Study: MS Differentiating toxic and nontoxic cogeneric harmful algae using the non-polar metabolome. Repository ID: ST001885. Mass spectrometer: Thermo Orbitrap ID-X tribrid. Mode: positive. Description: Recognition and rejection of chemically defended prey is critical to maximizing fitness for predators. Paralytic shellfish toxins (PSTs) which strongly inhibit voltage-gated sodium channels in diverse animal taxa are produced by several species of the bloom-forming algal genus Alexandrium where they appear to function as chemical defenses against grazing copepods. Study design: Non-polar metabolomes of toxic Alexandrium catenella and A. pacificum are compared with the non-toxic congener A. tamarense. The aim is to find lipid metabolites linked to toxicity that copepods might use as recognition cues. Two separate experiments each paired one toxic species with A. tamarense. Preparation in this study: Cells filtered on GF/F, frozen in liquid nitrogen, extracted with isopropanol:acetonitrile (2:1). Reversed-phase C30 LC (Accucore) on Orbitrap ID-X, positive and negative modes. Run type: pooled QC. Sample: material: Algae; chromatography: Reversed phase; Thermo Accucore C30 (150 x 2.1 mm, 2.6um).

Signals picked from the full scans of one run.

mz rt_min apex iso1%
1719.356 7.42 7.4e5 -
1768.367 7.42 7.1e5 140
1644.125 7.42 6.2e5 102
1688.385 7.42 5.7e5 -
1763.412 7.43 3.1e6 125
712.645 7.44 2.2e6 40
173.448 7.44 1.3e6 -
1818.382 7.44 8.2e5 135
1431.138 7.44 5.7e5 134
1813.427 7.45 4.5e6 112
852.708 7.45 3.6e6 44
1377.383 7.45 3.2e6 91
1863.444 7.45 2.1e6 144
1787.412 7.45 2.1e6 152
1837.429 7.45 2.0e6 133
1037.837 7.45 1.2e6 -
1761.398 7.45 9.6e5 107
810.734 7.45 7.5e5 -
982.786 7.45 7.4e5 93
1420.452 7.45 6.9e5 96
1391.398 7.45 6.5e5 120
1216.387 7.45 6.3e5 109
1487.200 7.45 5.6e5 101
1378.404 7.45 5.6e5 -
958.786 7.46 4.4e6 66
968.771 7.46 4.2e6 78
826.692 7.46 3.7e6 53
972.802 7.46 3.3e6 86
929.743 7.46 2.5e6 -
996.802 7.46 2.0e6 48
1811.413 7.46 1.5e6 83
921.692 7.46 1.3e6 -
956.791 7.46 1.2e6 -
1379.405 7.46 1.0e6 90
1050.849 7.46 9.9e5 -
1869.402 7.46 6.0e5 112
866.781 7.47 1.7e6 61
776.677 7.47 1.5e6 57
1002.840 7.47 1.1e6 -
493.408 7.47 7.0e5 -
1786.401 7.47 6.3e5 -
1018.786 7.47 3.4e6 59
892.797 7.47 1.9e6 62
1450.178 7.47 6.0e5 -
962.671 7.47 5.6e5 -
884.771 7.48 3.9e6 75
1544.093 7.48 2.4e6 109
786.734 7.48 1.5e6 53
893.663 7.48 1.5e6 65
808.739 7.48 8.5e5 64
815.548 7.48 8.4e5 51
1796.464 7.48 8.1e5 170
1068.802 7.49 3.8e6 73
738.661 7.49 3.4e6 47
898.786 7.49 2.3e6 -
1076.864 7.49 1.5e6 65
873.839 7.49 1.3e6 72
1430.999 7.49 1.2e6 86
842.724 7.49 1.1e6 66
834.755 7.49 5.8e5 60
764.677 7.50 2.7e6 46
1062.849 7.50 2.6e6 67
997.726 7.50 1.7e6 61
819.648 7.50 1.6e6 -
887.854 7.50 9.3e5 61
1020.880 7.50 7.4e5 56
1106.839 7.50 5.5e5 -
734.587 7.51 6.6e5 54
1591.175 7.52 7.7e5 98
962.817 7.53 4.5e6 66
923.854 7.53 3.8e6 59
937.870 7.53 2.6e6 65
897.695 7.53 1.9e6 61
920.770 7.53 1.2e6 78
974.875 7.53 8.7e5 58
976.833 7.54 3.3e6 65
1444.062 7.54 2.0e6 85
895.749 7.54 1.7e6 -
1791.443 7.54 1.2e6 131
945.775 7.54 1.0e6 77
922.786 7.54 9.2e5 -
1770.384 7.54 7.5e5 87
945.764 7.55 4.4e6 17
1026.849 7.55 3.6e6 89
878.723 7.55 3.5e6 65
947.710 7.55 3.0e6 58
970.786 7.55 1.9e6 -
1765.428 7.55 1.4e6 137
1841.460 7.55 1.3e6 101
934.844 7.55 1.2e6 57
960.859 7.55 1.2e6 89
1815.444 7.55 1.1e6 119
1044.802 7.55 9.4e5 95
948.859 7.55 7.7e5 68
1821.403 7.55 5.6e5 70
890.781 7.56 4.0e6 53
928.739 7.56 3.3e6 -
818.722 7.56 2.3e6 66
1470.077 7.56 1.5e6 127
930.745 7.56 9.1e5 82
1290.405 7.56 6.5e5 115
864.766 7.57 3.5e6 56
1451.402 7.57 2.5e6 117
1739.413 7.57 1.8e6 110
980.770 7.57 1.7e6 57
1640.383 7.57 1.3e6 52
1696.360 7.57 8.4e5 -
1745.371 7.57 7.7e5 -
1694.352 7.57 7.3e5 -
795.648 7.58 4.5e6 49
904.739 7.58 2.3e6 66
1689.397 7.58 2.0e6 125
848.734 7.58 1.3e6 59
838.751 7.58 1.0e6 53
1713.397 7.58 8.5e5 111
495.441 7.58 7.0e5 -
1501.216 7.58 6.5e5 -
1465.419 7.58 6.4e5 118
1494.470 7.58 6.2e5 145
896.792 7.58 6.1e5 -
1568.306 7.58 5.6e5 -
898.786 7.58 3.5e6 69
1613.366 7.58 3.5e6 113
1563.351 7.58 1.2e6 103
846.754 7.58 1.0e6 60
1587.351 7.58 9.6e5 115
868.739 7.59 4.6e6 72
1663.382 7.59 4.2e6 118
819.648 7.59 1.9e6 47
954.754 7.59 1.8e6 76
828.708 7.59 1.7e6 64
1637.366 7.59 1.6e6 119
1618.321 7.59 1.4e6 102
896.770 7.59 1.3e6 80
1874.482 7.59 1.1e6 85
1871.484 7.59 7.8e5 126
1644.334 7.59 6.6e5 -
812.734 7.59 6.4e5 66
861.637 7.59 6.2e5 -
938.781 7.59 6.1e5 -
1746.378 7.59 5.8e5 -
871.737 7.59 5.6e5 -
1475.200 7.59 5.5e5 114
802.692 7.60 1.8e6 52
898.750 7.60 1.8e6 54
1668.337 7.60 1.6e6 131
752.677 7.60 1.5e6 47
1407.137 7.60 9.6e5 95
1642.321 7.60 8.9e5 -
1695.356 7.60 7.8e5 -
882.755 7.60 5.8e5 64
995.789 7.61 1.7e6 -
726.661 7.61 1.4e6 51
1459.169 7.61 1.3e6 87
832.697 7.61 8.4e5 68
1520.092 7.61 7.2e5 84
1721.371 7.61 7.0e5 -
1433.153 7.62 2.6e6 96
1715.412 7.62 1.4e6 123
866.781 7.62 9.4e5 75
920.771 7.63 2.5e6 86
900.744 7.63 1.5e6 58
837.839 7.63 1.2e6 50
949.805 7.63 1.1e6 -
1742.431 7.63 1.0e6 -
934.786 7.63 5.7e5 -
736.718 7.64 2.4e6 38
1817.460 7.64 1.8e6 117
1767.441 7.64 1.8e6 114
1489.216 7.64 1.6e6 109
823.823 7.64 1.6e6 81
1792.447 7.64 1.2e6 -
1867.475 7.64 1.1e6 131
1772.395 7.64 5.7e5 -
1843.475 7.65 1.5e6 121
1893.491 7.65 1.4e6 138
1515.231 7.65 1.2e6 117
975.732 7.65 1.0e6 27
1822.416 7.65 6.5e5 129
1946.501 7.65 6.0e5 144
996.801 7.66 2.2e6 78
1458.078 7.66 1.1e6 94
1455.033 7.66 9.8e5 118
1020.802 7.66 8.6e5 -
910.807 7.66 6.7e5 57
1849.434 7.66 6.7e5 59
913.669 7.66 5.9e5 54
1496.093 7.67 1.6e6 100
878.724 7.67 1.2e6 78
999.821 7.67 7.3e5 -
478.389 7.68 3.5e6 -
1120.833 7.68 3.0e6 93
1525.421 7.68 1.1e6 -
1484.093 7.68 9.1e5 91
772.649 7.68 7.4e5 -
1773.402 7.68 6.6e5 88
1364.424 7.68 5.9e5 132
848.771 7.68 5.7e5 -
847.679 7.69 3.5e6 64
845.733 7.69 2.6e6 21
778.692 7.69 1.6e6 49
930.755 7.69 8.8e5 -
1568.489 7.69 6.8e5 118
821.663 7.69 4.5e6 54
854.723 7.69 2.2e6 65
1526.422 7.69 1.7e6 102
1641.397 7.69 1.2e6 149
1672.367 7.69 6.5e5 -
1646.352 7.69 6.3e5 67
1433.015 7.70 3.9e6 95
1572.124 7.70 2.5e6 97
890.781 7.70 1.3e6 52
1132.854 7.70 1.1e6 91
1667.412 7.70 1.1e6 151
1038.885 7.70 7.6e5 96
1546.109 7.70 7.5e5 78
1615.382 7.70 6.5e5 90
788.749 7.70 6.1e5 57
875.854 7.70 5.7e5 -
881.743 7.71 1.0e6 -
873.774 7.71 6.1e5 -
1697.053 7.71 6.1e5 103
1459.031 7.71 5.4e5 124
1769.458 7.72 2.9e6 137
1717.428 7.72 2.1e6 96
954.840 7.72 2.1e6 28
1743.444 7.72 1.9e6 109
752.692 7.72 1.2e6 -
972.802 7.72 9.6e5 96
940.797 7.72 8.3e5 -
1824.431 7.72 6.2e5 -
902.760 7.73 2.0e6 79
947.779 7.73 1.9e6 68
949.725 7.73 1.5e6 76
959.782 7.73 7.4e5 -
960.802 7.73 6.9e5 81
1022.817 7.74 2.1e6 101
974.817 7.74 1.9e6 87
1793.460 7.74 1.7e6 117
824.734 7.74 7.4e5 -
1900.463 7.74 7.1e5 72
1028.864 7.75 4.2e6 60
1845.490 7.75 2.7e6 145
804.708 7.75 1.6e6 58
896.761 7.75 1.5e6 -
1691.413 7.75 1.4e6 124
998.798 7.75 1.2e6 -
1050.848 7.75 1.2e6 61
1874.445 7.75 1.2e6 126
1972.540 7.75 1.1e6 -
1009.797 7.75 8.2e5 -
941.800 7.75 7.5e5 -
1850.525 7.75 6.4e5 -
1945.522 7.76 3.9e6 134
999.741 7.76 2.7e6 74
173.448 7.76 1.7e6 -
880.739 7.76 1.6e6 -
956.771 7.76 1.1e6 43
982.786 7.76 8.8e5 -
894.812 7.76 8.3e5 -
623.503 7.76 7.3e5 -
794.724 7.76 7.2e5 -
989.700 7.76 6.5e5 -
824.770 7.77 3.0e6 52
836.770 7.77 2.6e6 50
173.449 7.77 1.4e6 -
745.632 7.77 1.0e6 58
1825.434 7.77 9.9e5 63
850.786 7.77 9.7e5 84
1010.818 7.77 9.2e5 70
1436.161 7.77 8.3e5 -
1110.870 7.77 8.2e5 -
1924.461 7.77 7.9e5 119
1446.078 7.77 6.3e5 93
1498.109 7.79 1.7e6 97
986.817 7.79 1.2e6 -
1000.833 7.79 1.1e6 79
1438.444 7.79 5.6e5 118
1134.870 7.80 2.6e6 72
821.742 7.80 6.2e5 -
926.817 7.81 4.4e6 64
896.771 7.81 2.8e6 -
1693.426 7.81 1.3e6 81
1644.416 7.81 9.8e5 -
1617.398 7.81 8.2e5 110
1623.037 7.81 6.0e5 99
1698.382 7.81 5.9e5 105
1623.357 7.81 5.5e5 -
797.663 7.81 3.5e6 68
874.698 7.81 3.1e6 32
1599.440 7.81 1.3e6 80
850.786 7.81 7.1e5 -
847.679 7.82 2.9e6 61
1644.507 7.82 8.8e5 87
820.739 7.83 1.7e6 -
1104.896 7.83 9.1e5 59
1046.817 7.83 8.8e5 76
1090.880 7.83 8.4e5 106
478.389 7.84 3.8e6 39
928.776 7.84 2.0e6 63
1025.757 7.84 9.3e5 68
493.408 7.84 6.6e5 -
871.759 7.84 6.6e5 -
946.786 7.85 2.2e6 -
866.781 7.85 1.3e6 65
906.755 7.86 3.2e6 56
1148.864 7.86 2.7e6 94
932.770 7.86 2.1e6 68
975.741 7.86 2.0e6 51
856.739 7.86 1.7e6 58
1160.885 7.86 1.7e6 73
892.797 7.86 1.6e6 57
925.726 7.86 1.3e6 61
1586.162 7.86 6.6e5 105
962.875 7.86 5.5e5 70
1136.885 7.87 2.1e6 72
1040.864 7.87 2.0e6 86
880.718 7.87 1.6e6 60
1054.880 7.87 1.3e6 101
1066.880 7.87 6.3e5 96
1461.184 7.87 5.7e5 92
849.694 7.88 3.2e6 77
873.774 7.88 2.3e6 -
876.765 7.88 1.3e6 43
1072.833 7.88 1.2e6 80
1847.507 7.88 6.8e5 102
823.679 7.89 4.2e6 51
900.801 7.89 1.1e6 79
1822.494 7.89 9.8e5 -
847.749 7.90 4.2e6 13
1700.399 7.90 1.9e6 107
1726.412 7.90 1.5e6 89
937.805 7.90 7.4e5 -
1113.889 7.90 7.4e5 -
1650.383 7.90 5.9e5 -
1619.413 7.91 3.8e6 138
1776.431 7.91 1.5e6 -
874.786 7.91 1.3e6 84
926.781 7.91 1.1e6 -
1486.108 7.91 1.1e6 85
1643.413 7.91 1.0e6 138
1674.383 7.91 9.2e5 121
173.448 7.92 2.0e6 -
523.472 7.92 1.4e6 42
935.781 7.92 1.3e6 69
549.488 7.92 1.1e6 -
550.491 7.92 8.0e5 -
831.727 7.92 8.0e5 -
595.472 7.92 7.6e5 -
915.684 7.92 6.0e5 -
953.800 7.92 5.9e5 -
950.817 7.92 2.6e6 70
1693.429 7.92 1.5e6 94
927.784 7.92 1.4e6 -
926.817 7.93 2.0e6 -
910.786 7.93 1.2e6 -
1724.400 7.93 1.2e6 142
1514.462 7.93 1.1e6 77
936.801 7.93 1.0e6 -
825.685 7.93 8.6e5 -
1477.207 7.93 5.8e5 -
1750.415 7.94 1.9e6 97
780.708 7.94 1.8e6 45
967.698 7.94 6.6e5 -
876.711 7.95 1.2e6 -
754.692 7.95 1.1e6 -
1602.184 7.95 8.6e5 -
1717.525 7.95 8.2e5 102
1501.215 7.95 8.0e5 126
847.679 7.95 7.0e5 -
1112.885 7.95 5.4e5 -
1797.491 7.96 3.1e6 123
904.775 7.96 2.2e6 -
764.749 7.96 1.8e6 76
790.765 7.96 1.5e6 65
851.854 7.96 1.4e6 -
1777.434 7.96 1.3e6 77
536.438 7.96 1.2e6 38
830.724 7.96 1.1e6 -
1475.200 7.96 9.2e5 116
1803.450 7.96 7.8e5 78
1024.869 7.96 5.7e5 77
1174.880 7.97 2.1e6 95
1674.458 7.97 1.4e6 123
949.796 7.97 1.1e6 -
1016.864 7.98 2.9e6 79
1031.883 7.98 1.9e6 34
1030.880 7.98 1.8e6 -
1823.507 7.98 1.6e6 133
865.870 7.98 9.9e5 72
899.789 7.98 9.5e5 -
767.654 7.98 9.0e5 -
877.870 7.98 8.9e5 88
976.833 7.98 8.5e5 64
891.886 7.98 6.4e5 -
1000.869 7.98 5.6e5 -
951.741 7.99 1.4e6 66
1054.880 7.99 8.6e5 104
1849.521 7.99 7.9e5 131
941.700 7.99 7.8e5 65
